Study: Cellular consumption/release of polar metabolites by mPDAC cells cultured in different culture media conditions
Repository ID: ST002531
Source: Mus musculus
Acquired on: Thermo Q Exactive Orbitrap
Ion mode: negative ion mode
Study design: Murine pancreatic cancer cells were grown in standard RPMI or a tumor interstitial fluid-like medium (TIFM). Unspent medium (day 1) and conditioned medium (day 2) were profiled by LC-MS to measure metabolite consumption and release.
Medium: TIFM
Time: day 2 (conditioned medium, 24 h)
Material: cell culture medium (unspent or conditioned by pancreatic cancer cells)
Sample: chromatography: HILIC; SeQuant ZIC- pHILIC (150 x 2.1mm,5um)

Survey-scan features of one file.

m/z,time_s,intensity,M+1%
94.973,480,3.4e4,-
94.991,480,2.1e4,-
210.903,480,2.0e4,-
337.036,482,2.1e5,-
339.032,482,1.0e5,-
423.939,482,4.5e4,-
415.014,482,3.4e4,-
256.238,482,3.3e4,-
152.004,482,2.2e4,-
276.160,483,1.7e5,-
120.068,483,6.5e4,-
282.002,483,5.9e4,-
140.073,483,5.6e4,-
188.416,483,3.1e4,-
227.131,483,2.9e4,-
167.059,483,2.3e4,-
91.949,484,5.6e4,-
138.972,484,4.7e4,-
304.018,484,4.0e4,-
503.105,485,1.1e5,-
463.927,485,4.5e4,-
338.189,485,3.0e4,-
164.076,486,1.7e5,-
417.141,486,1.4e5,-
311.171,486,5.7e4,-
167.045,486,5.6e4,-
159.414,486,5.4e4,-
323.050,486,5.3e4,-
187.063,486,4.5e4,-
384.524,486,4.2e4,-
94.328,486,3.6e4,-
218.054,487,2.3e5,-
156.095,487,2.0e5,-
136.053,487,1.8e5,-
156.064,487,1.6e5,-
424.130,487,1.3e5,-
191.053,487,1.3e5,-
159.532,487,9.4e4,-
222.052,487,7.8e4,-
187.110,487,7.3e4,-
523.383,487,6.3e4,-
304.129,487,6.1e4,-
168.752,487,5.9e4,-
89.044,487,5.5e4,-
541.275,487,5.4e4,-
301.902,487,5.3e4,-
76.040,487,4.8e4,-
91.041,487,4.7e4,-
340.652,487,4.3e4,-
74.531,487,3.5e4,-
236.006,489,2.3e5,-
255.235,489,2.1e5,-
285.123,489,1.6e5,-
637.890,489,1.3e5,-
477.242,489,1.3e5,-
80.012,489,9.2e4,-
381.119,489,8.8e4,-
91.950,489,8.7e4,-
290.140,489,8.0e4,-
423.934,489,7.2e4,-
506.352,489,6.7e4,-
668.126,489,6.4e4,-
360.118,489,6.2e4,-
398.134,489,5.8e4,-
205.876,489,5.7e4,-
109.795,489,5.1e4,-
80.040,489,5.0e4,-
162.541,489,4.7e4,-
119.947,489,4.6e4,-
125.904,489,4.4e4,-
85.250,489,4.3e4,-
89.206,489,4.3e4,-
93.007,489,4.2e4,-
73.602,489,4.0e4,-
84.871,489,3.7e4,-
72.690,489,3.3e4,-
80.289,490,2.3e5,-
74.024,490,2.3e5,-
240.062,490,1.9e5,-
159.474,490,1.7e5,-
157.086,490,1.6e5,-
123.049,490,1.4e5,-
154.064,490,1.2e5,-
338.159,490,1.1e5,-
484.230,490,8.5e4,-
259.050,490,8.2e4,-
350.362,490,8.1e4,-
523.370,490,7.8e4,-
662.405,490,7.8e4,-
250.851,490,7.6e4,-
293.178,490,7.3e4,-
188.429,490,7.1e4,-
189.079,490,6.7e4,-
183.969,490,6.4e4,-
271.340,490,6.3e4,-
144.137,490,5.7e4,-
237.872,490,5.6e4,-
469.737,490,5.6e4,-
184.704,490,5.0e4,-
74.844,490,4.9e4,-
